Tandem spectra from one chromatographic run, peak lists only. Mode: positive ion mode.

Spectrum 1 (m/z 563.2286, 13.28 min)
strong (>30%): 219.0656 231.0654
medium (5-30%): 207.0654 232.0683 275.1277
weak (<5%): 276.1313

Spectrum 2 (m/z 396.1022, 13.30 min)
strong (>30%): 335.0726 350.0968
medium (5-30%): 310.0644 317.0622 351.0998
weak (<5%): 279.1385 295.0426 318.0692 336.0779

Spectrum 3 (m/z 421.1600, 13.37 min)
strong (>30%): 179.0341 421.1649
medium (5-30%): 69.0702 175.1122 180.0389 187.1111 349.1082 381.0630
weak (<5%): 89.0595 151.0387 153.0180 361.1086 363.0535 403.1542

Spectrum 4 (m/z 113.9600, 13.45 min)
strong (>30%): 71.0295
medium (5-30%): 71.9296 72.9375 80.0346 90.0008 90.9479 91.0008 99.0060 100.0059
weak (<5%): 55.9349 62.0242 79.0545 81.9961 91.9997 100.0243

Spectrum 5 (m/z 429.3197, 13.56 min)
strong (>30%): 120.0809 429.3190
medium (5-30%): 180.1019 311.2934
weak (<5%): 140.0717 344.1496 345.0288

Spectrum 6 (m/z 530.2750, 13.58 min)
strong (>30%): 351.1596 382.1776 413.1967
medium (5-30%): 58.9070 84.9596 180.0037 337.1427 352.1649

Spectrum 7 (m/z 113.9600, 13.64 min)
strong (>30%): 71.0294
medium (5-30%): 71.9297 72.9374 80.0345 90.0008 90.9477 91.0009 96.0809 99.0061 100.0060 100.0244
weak (<5%): 55.9349

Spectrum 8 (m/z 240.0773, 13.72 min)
strong (>30%): 240.0737
medium (5-30%): 65.9896 84.9597 89.0598 133.0865 175.9608 234.9620

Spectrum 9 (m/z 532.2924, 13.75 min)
strong (>30%): 384.1935 415.2122
medium (5-30%): 328.1314 332.1244 342.1462 346.1413 353.1751 359.1499 369.1692 373.1621 385.1977 400.1882 416.2163

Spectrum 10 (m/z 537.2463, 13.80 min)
strong (>30%): 384.1936 415.2128
medium (5-30%): 62.0842 109.0648 342.1439 344.6668 346.1420 353.1750 359.1492 369.1722 437.1939

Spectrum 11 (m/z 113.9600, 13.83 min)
strong (>30%): 71.0295 90.0008 91.0008
medium (5-30%): 62.0243 71.9296 72.9375 80.0347 90.9478 99.0061 100.0058
weak (<5%): 73.0763 96.0809

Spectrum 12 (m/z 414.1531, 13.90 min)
strong (>30%): 119.0857 291.0075 309.0179 368.1437 373.0862 391.0968
medium (5-30%): 55.9349 182.0023 194.0031 206.0389 214.9771 227.0711 248.0134 262.0290 274.0284 287.0739 288.0440 303.0668 304.0752 305.0229 318.0563 323.0334 331.0634 336.0658 358.0873 366.1285 374.0897 392.1009

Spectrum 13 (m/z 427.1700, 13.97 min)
strong (>30%): 427.1647
medium (5-30%): 395.1399
weak (<5%): 292.7004 324.8304 374.1647

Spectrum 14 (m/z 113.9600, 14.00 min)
strong (>30%): 71.0294 91.0009
medium (5-30%): 71.9297 72.9374 80.0346 90.0008 90.9477 99.0061 100.0060
weak (<5%): 55.9348 113.9638

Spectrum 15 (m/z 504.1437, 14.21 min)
strong (>30%): 399.0875 443.0791
medium (5-30%): 387.0904 400.0911 415.0842 416.1298 417.0955 429.0993 434.1353 444.1302 445.1263 461.0894
weak (<5%): 126.1026 331.0639 419.1199 421.1305 458.1402 481.1521

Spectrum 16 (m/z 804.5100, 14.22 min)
strong (>30%): 326.2091 400.2822
medium (5-30%): 109.0223 120.8977 201.1127 298.1785 327.2121 382.2726 470.5594 688.9879 764.4341
weak (<5%): 61.9147 63.9501

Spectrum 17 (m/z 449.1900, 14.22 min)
strong (>30%): 62.9822 369.2973 409.1998 431.1802
medium (5-30%): 365.1342 432.1840 449.1927
weak (<5%): 69.1014 103.9694 142.1533 260.2080 305.1252

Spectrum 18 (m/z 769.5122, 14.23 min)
strong (>30%): 326.2089 400.2823
medium (5-30%): 201.1124 312.1931 314.2089 327.2119 382.2726 401.2859
weak (<5%): 231.1357 274.1763 285.2056

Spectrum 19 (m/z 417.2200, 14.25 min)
strong (>30%): 287.1273 357.2062 399.2166 417.2247
medium (5-30%): 231.0663 288.1309 316.1302 358.2115
weak (<5%): 59.0610 119.0862 275.1297 347.1523 400.2207 402.2058

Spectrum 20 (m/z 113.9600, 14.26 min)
strong (>30%): 71.0294
medium (5-30%): 71.9296 72.9374 80.0345 90.0007 90.9478 91.0008 99.0060 100.0057
weak (<5%): 55.9348 59.0609 62.0243 73.0763 113.9636

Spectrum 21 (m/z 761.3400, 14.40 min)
strong (>30%): 219.1020 269.0805
medium (5-30%): 163.0396 270.0851 383.2774 409.1999
weak (<5%): 63.0820 140.8970 213.0897 219.1655 382.2727

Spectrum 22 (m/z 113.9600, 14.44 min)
strong (>30%): 71.0294
medium (5-30%): 72.9375 80.0345 90.0008 90.9477 91.0009 99.0061 100.0060
weak (<5%): 55.9350 62.0244 71.9295 72.0813 73.0764 96.0807 100.0244

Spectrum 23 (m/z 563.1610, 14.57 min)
strong (>30%): 476.1287
medium (5-30%): 329.1211 461.1045 477.1313 480.1393 481.1358
weak (<5%): 407.0562 462.1113 482.1357 494.1383

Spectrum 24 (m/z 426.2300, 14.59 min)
strong (>30%): 69.0702 70.0736 154.0231 179.0340 180.0386 181.0408 282.0847 283.0879 300.0952 301.0980
medium (5-30%): 147.0803 148.0839 153.0183 155.0242 171.0289 172.0331 189.1278 190.1310 281.0800 284.0900 295.0869 299.0913 302.1010 313.0986 339.1509 351.1519 357.1605 369.1618

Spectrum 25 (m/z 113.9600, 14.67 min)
strong (>30%): 71.0294
medium (5-30%): 71.9296 72.9374 80.0346 90.0007 90.9477 91.0008 99.0060 100.0059
weak (<5%): 59.0609 62.0243 72.0810 73.0762 100.0242

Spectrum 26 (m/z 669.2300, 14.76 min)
strong (>30%): 105.0335 669.2333
medium (5-30%): 95.0496 441.1336 456.1561 491.1363 519.1306 533.1833 549.1759 550.1776

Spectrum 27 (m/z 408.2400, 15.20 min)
strong (>30%): 275.1274 276.1303 277.1333 317.1379 318.1415 319.1441 351.1708
medium (5-30%): 184.0731 233.0806 234.0834 235.0867 264.2685 278.1342 320.1457 333.1975 350.1686 352.1789
weak (<5%): 351.1131

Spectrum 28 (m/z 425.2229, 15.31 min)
strong (>30%): 55.9349 90.9477 90.9768 129.9711 151.9769 220.9347
medium (5-30%): 64.9777 72.9373 101.1319 105.0402 128.9638 131.9869 158.9643 185.9958 288.9201 308.1453 329.1781 332.7879 347.8190

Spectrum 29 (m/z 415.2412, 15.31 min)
strong (>30%): 119.0856 313.2042
medium (5-30%): 295.1932 314.2076 331.2156 415.2370
weak (<5%): 80.9476 120.0887 369.2310

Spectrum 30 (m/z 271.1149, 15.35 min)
strong (>30%): 271.1144
medium (5-30%): 57.0704 60.0448 82.0343 99.9627 113.0574 154.9847 254.2489

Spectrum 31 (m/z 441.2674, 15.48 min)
strong (>30%): 275.1273 317.1381
medium (5-30%): 233.0818 276.1306 318.1414

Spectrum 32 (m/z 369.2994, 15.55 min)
strong (>30%): 369.2976
medium (5-30%): 90.9767 124.0873
weak (<5%): 253.2533 309.2851 324.1168 362.9118

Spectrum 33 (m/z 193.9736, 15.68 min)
strong (>30%): 58.0656 135.0441
weak (<5%): 107.0491

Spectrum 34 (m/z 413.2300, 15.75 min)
strong (>30%): 229.0859
medium (5-30%): 170.1181 230.0886 255.1025 329.1734 413.2336
weak (<5%): 96.9110 201.0909 203.0708 282.1989 385.3229

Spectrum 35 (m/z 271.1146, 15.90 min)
strong (>30%): 271.1154
medium (5-30%): 60.0451 71.0862 79.9722 145.8163 158.1542

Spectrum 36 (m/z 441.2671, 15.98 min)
strong (>30%): 275.1269 317.1381
medium (5-30%): 90.9770 95.0493 219.0658 233.0816 318.1421 357.2063 399.2539
weak (<5%): 59.0498 67.0549 214.8976 276.1288 394.8441 397.2656

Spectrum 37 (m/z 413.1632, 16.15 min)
strong (>30%): 195.0675 295.0470 343.0850
medium (5-30%): 145.0158 193.0521 197.0477 209.0466 211.0628 249.1151 263.0572 265.0364 275.0207 277.0368 291.0529 293.0313 296.0470 305.0348 315.0883 344.0899 385.1670 413.1609
weak (<5%): 90.9768 155.0003 157.0161 181.0528 196.0710 273.0107 345.0976

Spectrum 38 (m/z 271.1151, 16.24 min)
strong (>30%): 271.1151
medium (5-30%): 57.0703 123.1164

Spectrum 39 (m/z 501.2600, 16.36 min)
strong (>30%): 178.0165 196.0268 206.0110 262.0747
medium (5-30%): 54.0354 56.0381 59.0497 177.0090 194.0107 202.0376 216.0531 248.0574 276.0889

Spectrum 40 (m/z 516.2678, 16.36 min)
strong (>30%): 344.2947 448.2800
medium (5-30%): 112.0761 345.2994 413.2386 449.2848
weak (<5%): 86.0967 414.2426 448.3409

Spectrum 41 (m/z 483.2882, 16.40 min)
strong (>30%): 92.9859 297.2102 312.2208 339.2094 398.2727 414.2963 415.2997 416.2832 442.2634 460.2749
medium (5-30%): 56.9653 89.0597 115.1267 128.0019 133.0856 176.0367 283.2057 315.2198 325.2288 330.2310 338.2366 387.2564 387.8523 399.2786 417.2881 443.2645
weak (<5%): 58.9672 83.9306

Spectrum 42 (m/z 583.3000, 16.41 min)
strong (>30%): 391.1152 448.2798
medium (5-30%): 52.0292 152.0850 198.2340 201.7907 279.7964 294.9414 364.4454 515.2374 583.3013

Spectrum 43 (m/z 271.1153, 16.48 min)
strong (>30%): 271.1145
medium (5-30%): 57.0703 102.9945 116.0197 124.0713 133.0624 172.8049

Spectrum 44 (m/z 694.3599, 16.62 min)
strong (>30%): 243.0288 275.0547
medium (5-30%): 271.0232 275.0250 276.0584 299.0186 303.0488
weak (<5%): 275.0835 452.9779

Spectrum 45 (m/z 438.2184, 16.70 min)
strong (>30%): 72.9374 90.9477 113.9637 141.9589 159.9694 310.1584
medium (5-30%): 55.9349 89.0597 89.9399 113.9763 116.9633 128.9631 129.9713 131.9749 131.9872 133.0854 133.9667 146.9747 151.9769 227.2004 239.1492 266.1688 333.1722 342.1490 351.1819
weak (<5%): 108.9581 184.8894 392.1850

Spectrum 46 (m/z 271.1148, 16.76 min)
strong (>30%): 271.1151
medium (5-30%): 66.0346 93.1044 95.9147 127.0036 154.9844 193.2278 200.9202

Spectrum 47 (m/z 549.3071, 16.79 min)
strong (>30%): 357.1312 366.2775
medium (5-30%): 119.0857 206.0790 358.1343
weak (<5%): 297.1097 339.1216 357.0887 366.2345 367.2806 421.2299 481.2559

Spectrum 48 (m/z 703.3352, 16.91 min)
strong (>30%): 377.2665
medium (5-30%): 89.0601 281.0750 303.0581 378.2694 399.2505 635.3519
weak (<5%): 117.0097 135.0200 144.0246 235.0326 428.1508

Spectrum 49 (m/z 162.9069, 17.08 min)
strong (>30%): 84.9598 105.0338 121.0163 139.0267
medium (5-30%): 90.9766 92.0626 157.9717

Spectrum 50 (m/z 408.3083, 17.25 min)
strong (>30%): 81.0187 94.0263 250.1779
medium (5-30%): 89.0598 136.0734 150.0892 164.1043 178.1203 184.0739 206.1520 221.1751 266.1727
weak (<5%): 57.0705 108.0423 122.0580 137.0810 192.1360 236.1628 264.2686

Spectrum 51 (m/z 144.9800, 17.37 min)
strong (>30%): 121.9662
medium (5-30%): 62.9294 85.0397 103.9555
weak (<5%): 59.0608 144.9822

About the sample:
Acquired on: Q-Exactive plus
Sample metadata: material: NIH standard mixture; dose: concentration level 1; method: MS1 resolution 17K, TOP8; run type: standard
Study: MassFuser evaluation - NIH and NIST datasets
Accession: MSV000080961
